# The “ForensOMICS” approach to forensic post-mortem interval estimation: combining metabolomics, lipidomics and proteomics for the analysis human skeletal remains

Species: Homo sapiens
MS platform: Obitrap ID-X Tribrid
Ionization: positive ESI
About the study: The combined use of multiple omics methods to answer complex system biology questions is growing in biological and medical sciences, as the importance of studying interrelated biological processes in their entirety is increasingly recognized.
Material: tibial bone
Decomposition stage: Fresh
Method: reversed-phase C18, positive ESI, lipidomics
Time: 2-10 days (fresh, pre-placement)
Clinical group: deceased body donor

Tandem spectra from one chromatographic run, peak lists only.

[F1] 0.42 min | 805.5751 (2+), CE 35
146.1111   79
167.4364   80
173.4537   270
173.4635   999
208.1008   105
218.3934   98
239.8630   87
721.3969   110
1566.0719   147

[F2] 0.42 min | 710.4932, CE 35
89.0600   999
133.0864   853
147.0510   421
212.7769   445
272.3194   542
403.3885   450
473.7206   475
654.8564   499
665.4624   559

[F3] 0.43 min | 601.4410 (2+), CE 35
133.0858   411
151.5307   99
163.3808   88
169.4075   85
173.4599   999
177.1121   145
180.8254   106
204.5384   87
213.5091   107
221.1391   96
294.3592   99
306.9575   87
357.5343   111
417.2603   123

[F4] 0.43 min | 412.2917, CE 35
87.0440   999
129.1196   360
275.0616   348
320.9807   354
337.7522   414
343.1352   344

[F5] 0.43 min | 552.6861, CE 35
76.8759   401
89.0598   999
133.0860   645
245.9672   505
403.2708   419
416.7136   435
417.4193   465
426.3639   407
535.4553   385

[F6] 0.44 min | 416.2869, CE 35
65.8599   117
71.6214   107
78.1778   103
95.2387   118
98.6406   120
112.3972   179
133.2190   128
166.8524   122
173.4585   999
347.3712   131
411.0413   124

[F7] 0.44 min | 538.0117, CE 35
89.0597   999
113.9244   663
133.0856   704
140.9254   778
184.0729   743
187.0107   719
204.0113   706
206.9270   684
287.8899   607
352.9715   618
375.7851   702
378.1901   630
385.7867   913

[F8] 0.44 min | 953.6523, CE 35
100.9830   522
111.0456   585
119.9959   548
126.1499   605
135.8852   671
160.0790   647
211.8545   776
718.8287   999
905.1966   973

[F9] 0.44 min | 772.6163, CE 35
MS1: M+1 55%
86.8874   318
89.0598   500
92.9899   373
97.9422   499
132.1474   460
133.0860   999
183.8728   552
241.2171   663
348.7334   612
474.4371   810
500.7449   653
760.7273   816

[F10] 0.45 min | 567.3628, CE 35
89.0597   902
117.9081   832
199.1251   898
290.2112   878
413.0071   999
434.4638   890
479.0166   908

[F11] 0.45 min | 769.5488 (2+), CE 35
133.0860   471
173.4539   255
173.4635   999
177.1123   376
177.5888   102
219.8183   94
221.1388   131
226.2691   91
341.3411   116
394.5096   99
557.6671   94
761.5399   129
769.5532   121
1400.3555   108

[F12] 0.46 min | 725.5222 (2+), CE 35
133.0858   216
173.4562   999
173.4659   809
209.4262   134
400.2549   140
430.0079   198
486.6751   161
530.4818   145
732.1256   148
765.3533   169
795.1217   142
925.6556   150
1371.7074   184
1380.9786   151

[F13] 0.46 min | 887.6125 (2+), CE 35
170.6429   65
173.4625   999
221.6184   70
242.1965   84
262.4020   68
312.8156   88
360.1001   69
494.7598   73
533.9090   66
556.3765   67
645.3738   74
708.3836   82
854.1998   78
1258.7866   74

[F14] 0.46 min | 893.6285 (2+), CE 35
147.3429   208
147.3524   318
147.3624   398
147.3716   167
147.3813   123
147.3904   131
173.4589   999
247.6839   122
254.0349   121
291.1669   121
382.4113   139
558.6801   132
810.2098   130
960.4799   141

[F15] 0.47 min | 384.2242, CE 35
87.0443   411
103.0394   290
117.0911   999
133.0860   461
175.1331   314
251.0863   341
251.9185   318
265.0396   279
301.1042   274
321.0433   293
367.2711   419

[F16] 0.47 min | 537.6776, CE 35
89.0597   696
113.9068   534
126.9052   617
133.0859   999
293.7894   757
343.0325   651
473.4051   805
473.4448   774

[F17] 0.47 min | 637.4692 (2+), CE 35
133.0863   85
173.4622   999
176.9243   67
275.6946   73
393.4382   79
398.4152   69
510.4565   78
651.2449   72
651.8959   83
683.5528   96
726.8173   74
819.7860   111
865.6270   79
1010.7703   77

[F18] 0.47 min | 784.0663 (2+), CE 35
162.5415   105
173.4551   762
173.4649   999
220.5866   113
222.6811   125
294.8171   111
352.5635   127
366.7937   138
492.5753   135
531.6235   124
605.8369   129
683.1917   132
827.3304   134
1466.1014   141

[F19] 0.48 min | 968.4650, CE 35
124.1630   525
172.8013   629
273.2535   589
327.7488   734
363.3061   771
375.7596   722
569.8522   679
656.7015   813
677.2373   682
801.7277   999
918.5814   784

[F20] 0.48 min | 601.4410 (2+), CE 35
133.0859   410
173.4577   999
173.4674   227
177.1124   120
298.6760   119
300.1067   115
415.2560   145
416.2573   128
530.2396   148
603.4058   122
623.8559   144
804.6310   119
996.8442   136
1040.8436   161

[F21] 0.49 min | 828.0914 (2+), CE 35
141.3888   85
144.3445   74
144.6787   80
155.8652   88
169.9099   98
173.4541   253
173.4635   999
263.2617   88
273.4965   104
664.3018   109
1064.3352   113
1220.5382   108
1260.5428   103
1610.1061   109

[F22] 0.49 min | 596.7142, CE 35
89.0597   999
119.9987   331
133.0860   919
228.9520   470
274.8125   385
453.8534   369
503.0023   383

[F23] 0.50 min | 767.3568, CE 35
89.1260   374
112.0218   409
113.0834   432
134.8653   519
150.1769   588
155.1843   554
241.9796   643
321.7601   760
337.2306   742
586.2664   999

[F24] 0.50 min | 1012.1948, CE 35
125.0618   779
154.1112   848
158.1062   999
170.0649   796
206.8552   984
404.4392   982
497.2193   936

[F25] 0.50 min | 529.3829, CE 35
89.0597   999
109.9506   531
130.9360   477
133.0858   640
165.8735   421
259.9240   529
314.7023   459
439.7452   531

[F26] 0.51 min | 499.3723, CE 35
71.0855   620
89.0600   741
133.0862   999
137.0565   478
164.9208   668

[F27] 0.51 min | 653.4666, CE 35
99.0571   735
99.8628   867
120.0909   999
196.0731   906
222.0575   798
288.7177   838
337.0612   753
423.3070   956
470.2680   803
517.1026   844
558.0724   928
572.1841   840
588.2130   841

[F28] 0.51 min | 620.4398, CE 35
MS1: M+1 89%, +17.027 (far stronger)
79.9907   139
89.0597   453
133.0862   290
164.9208   163
233.1900   268
277.2164   340
288.8625   148
344.6554   155
365.8766   141
603.4107   291
620.4421   999

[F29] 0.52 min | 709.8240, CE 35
89.0600   749
96.0105   390
107.9149   423
133.0869   999
300.1520   388
358.9885   371
440.2104   843
496.2722   728
608.3987   452
664.4624   685

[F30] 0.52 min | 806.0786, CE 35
89.0597   901
98.1090   383
99.1318   433
103.0298   391
106.8924   482
115.0100   494
118.9574   633
133.0858   999
235.0043   770
241.7329   686
338.8795   782
368.9845   735
432.6714   806
454.6620   863

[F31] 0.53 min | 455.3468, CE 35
89.0598   999
94.9358   589
172.0443   632
176.1286   647
237.0173   612
316.2007   652

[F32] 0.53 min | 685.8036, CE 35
89.0597   999
107.9799   395
133.0858   531
145.8379   421
246.7905   383
588.1669   368

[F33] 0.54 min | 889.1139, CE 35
128.1180   542
133.0860   684
175.9988   728
218.0227   859
314.8640   793
327.2293   741
334.0380   796
335.8257   768
551.4021   846
619.7032   999
639.0804   734
785.7668   958

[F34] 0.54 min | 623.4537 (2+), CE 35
133.0860   195
147.3448   130
147.3556   541
147.3653   265
147.3748   148
147.3857   139
173.4602   999
188.9421   146
190.1940   132
285.5800   141
520.4444   151
573.1816   177
625.3938   416
976.4915   170

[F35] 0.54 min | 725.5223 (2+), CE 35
133.0860   489
173.4607   999
177.1120   215
192.4528   74
199.1257   109
221.1388   92
224.5426   77
243.1519   75
243.7221   77
312.2557   72
671.9459   81
672.5557   84
680.7802   72
1011.9422   84

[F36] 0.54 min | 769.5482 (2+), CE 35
133.0860   487
163.3284   64
164.0612   74
166.0645   75
173.4579   999
173.4673   177
175.1642   73
177.1123   146
199.1261   87
221.1386   173
476.3882   81
482.6262   99
766.4067   98
1437.3979   117

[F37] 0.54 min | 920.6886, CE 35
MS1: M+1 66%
106.9219   503
107.9074   503
111.8988   505
120.0513   761
127.0305   821
133.0860   999
163.1317   605
268.0148   754
409.6986   735
465.7239   772

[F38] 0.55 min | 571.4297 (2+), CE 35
133.0859   999
134.0894   259
147.3387   262
147.3469   261
147.3576   606
147.3664   325
147.3765   322
173.4559   691
173.4656   630
177.1117   215
390.8166   233
451.4470   217
555.4394   527
829.8398   228

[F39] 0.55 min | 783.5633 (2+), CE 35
169.6678   150
172.6162   117
173.4566   999
173.4661   476
233.0980   127
306.4123   134
310.1957   125
335.7894   119
396.3109   124
405.2299   130
718.5709   136
1071.1836   154
1098.0337   137
1522.0776   178

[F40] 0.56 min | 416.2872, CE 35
89.0598   999
111.1063   668
128.0193   694
133.0861   973
179.1156   709
336.7253   625

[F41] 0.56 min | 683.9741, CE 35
88.9444   532
89.0598   999
96.9248   505
102.8838   603
162.1337   513
176.9989   538
250.0625   617
281.1487   517
347.9207   509
407.0542   521
426.4294   552
485.8473   593

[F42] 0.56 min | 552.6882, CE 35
89.0596   810
133.0859   999
164.9199   337
168.0276   397
192.8279   402
283.2635   379
283.8831   372

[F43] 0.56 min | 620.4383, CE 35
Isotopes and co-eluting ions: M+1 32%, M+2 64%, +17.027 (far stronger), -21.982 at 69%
86.0489   148
89.0599   301
133.0859   401
177.1128   175
186.8534   130
221.9046   134
258.1306   130
277.2166   200
321.2415   174
538.2515   141
549.5167   144
550.9221   130
603.4092   286
620.4423   999

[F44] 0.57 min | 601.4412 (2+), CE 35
133.0860   700
137.2472   204
173.4555   799
173.4649   999
177.1120   279
179.5854   213
207.6309   247
210.3473   217
217.2927   184
279.2223   212
422.1892   240
481.0680   244
502.8375   212
763.1661   238

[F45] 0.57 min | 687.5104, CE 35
88.8686   392
89.0597   818
91.9206   412
133.0859   999
191.9761   411
299.3728   483
306.0846   407
453.1400   407

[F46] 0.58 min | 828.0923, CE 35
121.0126   594
130.0159   660
133.0860   681
188.0395   803
278.7314   989
369.3270   879
371.7436   863
424.0435   862
508.8227   875
679.9619   999

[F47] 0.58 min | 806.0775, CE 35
89.0597   579
133.0860   999
150.9633   467
200.8693   711
488.9242   785

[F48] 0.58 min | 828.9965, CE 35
124.8756   741
175.1593   778
206.9956   847
278.1167   953
307.7527   892
311.9833   920
334.9654   999
408.9977   979
460.0699   989
641.7443   963

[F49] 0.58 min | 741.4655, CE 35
86.0333   385
88.0492   505
89.0598   889
108.1297   493
110.0089   539
119.9914   613
134.1734   534
209.0443   735
210.8768   830
267.2111   713
383.7970   999
506.9791   819
703.5960   872

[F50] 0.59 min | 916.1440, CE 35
93.0673   470
95.0117   527
109.1093   503
114.9498   599
114.9783   590
119.0862   884
129.0898   656
130.0778   700
152.0554   837
156.8862   825
175.0298   759
564.7969   999
737.6044   990
807.3574   991

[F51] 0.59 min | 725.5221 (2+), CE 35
133.0860   457
157.3999   76
163.6671   71
173.4624   999
177.1121   205
193.0238   69
221.1394   101
243.9243   79
264.1475   74
431.7926   77
472.8818   88
717.5064   103
1169.8450   103
1323.5295   94

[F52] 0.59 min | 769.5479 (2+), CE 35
133.0862   560
173.4575   999
173.4673   280
177.1126   228
248.4190   102
263.8612   96
336.7717   94
381.0490   95
392.7392   97
422.2623   106
548.5640   106
1032.7058   116
1399.3661   97
1427.4005   123

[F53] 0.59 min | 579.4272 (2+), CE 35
133.0859   401
142.8887   64
160.5456   70
168.5004   71
173.4611   999
177.1123   216
199.1256   88
221.1389   107
336.0295   76
371.2871   89
690.4370   83
723.4406   96
921.3051   77
971.6451   85

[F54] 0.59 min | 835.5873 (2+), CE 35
147.3410   310
147.3508   361
147.3602   706
147.3798   289
173.4566   999
173.4660   587
177.1123   733
301.4956   277
503.4713   305
543.7889   269
894.1364   303
1181.0371   284
1322.7190   267
1589.8888   277

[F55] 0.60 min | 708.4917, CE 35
89.0604   261
227.2022   203
261.2005   145
277.2175   151
361.1294   145
383.1448   463
386.1911   141
439.2077   546
495.2717   981
551.3344   520
607.3961   664
663.4598   999
691.4675   234
708.4999   936

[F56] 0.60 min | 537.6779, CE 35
81.9613   637
120.0250   663
133.0859   999
153.1638   667
163.1451   629
505.5298   697

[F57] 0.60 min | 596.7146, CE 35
89.0597   952
95.8898   502
121.0374   519
133.0858   999
270.7059   519
312.8197   562
487.0007   576

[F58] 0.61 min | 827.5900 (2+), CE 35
144.4146   48
173.4621   999
196.7911   57
240.1506   62
269.7024   65
436.2147   67
442.3223   68
498.2409   82
591.4351   70
634.7131   84
749.5418   66
1019.3859   91

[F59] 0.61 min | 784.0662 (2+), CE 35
149.8022   68
173.3268   73
173.4582   999
191.6792   74
200.7380   78
229.2449   73
252.9863   94
256.4982   86
308.2337   87
387.2567   90
410.5585   89
422.5705   99
479.9135   102
619.9381   95

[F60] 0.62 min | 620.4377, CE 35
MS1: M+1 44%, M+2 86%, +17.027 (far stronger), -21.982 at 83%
89.0597   316
133.0857   341
154.8863   119
177.1118   193
233.1903   242
277.2163   296
297.8564   125
349.7038   118
371.3821   118
408.0777   116
469.5515   126
594.4037   120
603.4132   358
620.4421   999

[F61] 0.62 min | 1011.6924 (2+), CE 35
173.4606   999
209.7518   78
247.1027   101
269.5854   93
277.2137   93
305.6343   91
330.2877   92
419.2559   89
501.5028   83
503.9850   95
763.4683   95
881.7640   101
1833.1233   109
1959.1282   102

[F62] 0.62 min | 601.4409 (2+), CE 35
133.0859   342
134.0895   155
163.8635   147
173.4558   999
173.4655   853
177.1122   233
206.5228   145
243.1898   149
296.6607   144
417.2623   257
847.0009   156
897.5881   159
925.9883   204
1125.5354   166

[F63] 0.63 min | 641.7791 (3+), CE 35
173.4615   999
177.1125   189
199.1254   145
241.2158   177
262.9866   130
425.6589   142
427.3759   156
532.1716   129
801.3327   145
1001.0610   136
1357.0017   146
1710.6788   147
1765.6455   151
1791.8170   148

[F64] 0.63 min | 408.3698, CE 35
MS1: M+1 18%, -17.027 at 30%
66.0803   348
79.8822   395
89.0598   451
91.0114   460
171.9618   350
195.1229   999
196.1264   559
210.1863   348
369.8315   379
374.8256   361

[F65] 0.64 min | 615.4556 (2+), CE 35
116.6144   132
133.0858   345
134.0894   173
149.0696   174
150.8371   152
161.6078   179
173.4552   779
173.4648   999
177.7793   164
247.8718   194
285.8533   190
301.9611   178
579.6238   198
652.2823   214

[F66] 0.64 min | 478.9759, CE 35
74.0657   719
88.8749   690
89.0598   802
107.9641   810
133.0859   817
134.1647   751
233.0598   688
260.8294   999
474.8788   693

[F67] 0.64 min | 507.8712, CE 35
89.0597   999
120.0235   446
133.0859   667
165.8889   474
331.0121   489
342.3740   576
371.8372   431
501.3631   439

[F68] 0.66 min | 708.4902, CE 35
87.0445   27
89.0604   54
133.0867   31
213.9328   22
227.2019   43
277.2189   32
327.0804   34
383.1448   98
439.2080   273
495.2713   999
551.3335   550
602.7232   21
607.3973   543
663.4603   790

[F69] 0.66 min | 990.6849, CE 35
138.1120   664
142.8181   599
147.9360   718
162.9656   857
219.2398   787
259.7124   695
383.0819   834
485.7196   881
490.3896   867
579.2949   873
963.3094   999

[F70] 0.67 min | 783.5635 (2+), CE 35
173.4584   999
206.1392   163
216.9926   168
237.1154   162
240.9780   170
262.6744   190
369.6752   193
450.7361   159
490.3150   180
661.5363   194
717.6370   179
754.6574   190
998.5454   173
1556.5455   193

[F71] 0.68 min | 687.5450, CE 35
89.0597   999
99.0396   453
102.9368   398
108.8718   363
133.0860   953
177.1122   458
196.1777   425
218.2192   400
219.9353   461
257.1713   452
424.0269   514
687.5463   721

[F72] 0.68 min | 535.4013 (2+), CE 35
119.9358   69
133.0859   426
148.8907   81
173.4592   999
177.1124   238
199.1259   113
217.3083   89
221.1387   105
221.5601   81
241.1144   90
282.4162   87
712.4726   112
827.5686   110
940.8729   93

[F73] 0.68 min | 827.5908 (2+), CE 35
146.2689   217
150.2009   198
151.5063   236
166.6146   194
171.7347   200
173.4553   653
173.4648   999
178.5017   209
264.1775   242
264.9237   236
633.6758   253
699.0351   297
999.8394   266
1528.2220   284

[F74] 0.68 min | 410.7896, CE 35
89.0598   999
128.1161   711
133.0861   744
172.8759   660
175.9844   621
181.1735   596
197.2367   630
356.7355   794

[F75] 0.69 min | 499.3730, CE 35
89.0598   999
105.0700   611
105.8620   439
106.1241   423
119.9600   401
133.0864   679
164.9207   625
177.1127   438
305.7433   390
362.8661   578
438.2496   500
488.4166   426
496.8561   465

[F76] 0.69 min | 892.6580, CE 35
105.0696   423
121.9090   394
157.8134   408
158.8844   400
171.9469   451
211.8379   464
577.5186   999

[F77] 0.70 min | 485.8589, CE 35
89.0598   999
133.0862   948
150.8284   384
207.1010   483
388.2081   436

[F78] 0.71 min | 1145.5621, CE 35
112.8460   538
121.9328   537
123.0277   609
124.1002   598
129.1598   608
274.0367   818
590.5394   924
744.5104   880
836.7911   999
1027.5431   972

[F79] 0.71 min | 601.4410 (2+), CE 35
133.0860   674
134.0892   160
147.3393   178
147.3494   243
147.3595   498
147.3693   178
147.3788   155
173.4537   250
173.4629   999
177.1123   232
217.8054   151
416.2575   247
455.7517   153
549.6959   175

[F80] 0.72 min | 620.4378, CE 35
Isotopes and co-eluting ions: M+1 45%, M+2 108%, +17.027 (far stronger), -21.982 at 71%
87.0443   146
89.0598   310
133.0858   303
147.0798   112
177.1122   124
261.1295   121
321.2432   115
387.8517   113
488.2093   121
491.2866   138
603.4105   423
620.4426   999

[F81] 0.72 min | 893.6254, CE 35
120.0121   591
133.0859   773
136.1814   595
145.0399   569
166.0872   836
169.0751   795
177.1118   944
230.8143   791
313.2603   812
319.9787   944
387.3472   808
870.7327   999

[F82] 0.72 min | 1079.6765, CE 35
192.0522   962
223.9568   877
340.8442   919
379.8582   835
388.7465   999
847.6192   975

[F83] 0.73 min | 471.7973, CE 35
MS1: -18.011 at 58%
89.0599   999
95.9115   484
222.8924   581
248.1534   510
394.2819   548

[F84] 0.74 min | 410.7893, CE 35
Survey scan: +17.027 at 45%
80.0041   544
89.0597   999
159.9876   612
195.1234   692
219.2479   683
255.1053   585
388.0897   575

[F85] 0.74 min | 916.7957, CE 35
94.9714   392
101.9273   450
120.9930   569
139.1236   530
139.1300   550
358.7511   893
619.4988   881
634.3033   999
712.4830   801

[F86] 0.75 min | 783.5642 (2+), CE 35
141.8108   142
173.4561   999
173.4657   779
236.3462   164
323.3837   190
326.6571   159
383.2631   155
514.5684   168
670.5322   155
776.7087   167
832.2238   184
1243.1812   166
1521.0713   222
1522.0358   229

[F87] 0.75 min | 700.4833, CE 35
87.0446   461
89.0604   999
102.9884   248
121.9457   255
133.0871   749
145.9452   240
177.1131   357
183.8682   323
216.1298   279
274.1451   305
440.6594   303
543.2538   281

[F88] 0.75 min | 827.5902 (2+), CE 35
150.4889   118
152.8609   82
153.9516   94
173.4565   999
173.4660   574
191.0376   110
207.1734   106
221.0093   110
230.4959   122
243.9204   109
278.7296   101
400.1553   117
432.6850   112
564.9927   114

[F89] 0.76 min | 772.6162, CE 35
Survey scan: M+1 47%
89.0596   851
133.0860   999
156.1748   468
166.0462   556
192.7681   500
196.0507   529
221.8882   524
255.2300   725
315.8771   558
322.8075   673
387.4219   587
446.2808   571
455.2967   640
578.7635   610

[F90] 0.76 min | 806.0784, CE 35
89.0598   748
129.1391   513
133.0862   999
155.9661   621
268.1624   697
385.6682   663
432.1449   660

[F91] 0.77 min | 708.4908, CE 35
89.0604   88
227.1858   36
227.2024   64
277.2176   70
327.0805   62
383.1450   127
406.0548   33
439.2076   261
495.2714   999
551.3340   479
607.3962   217
663.4603   303
708.5003   364
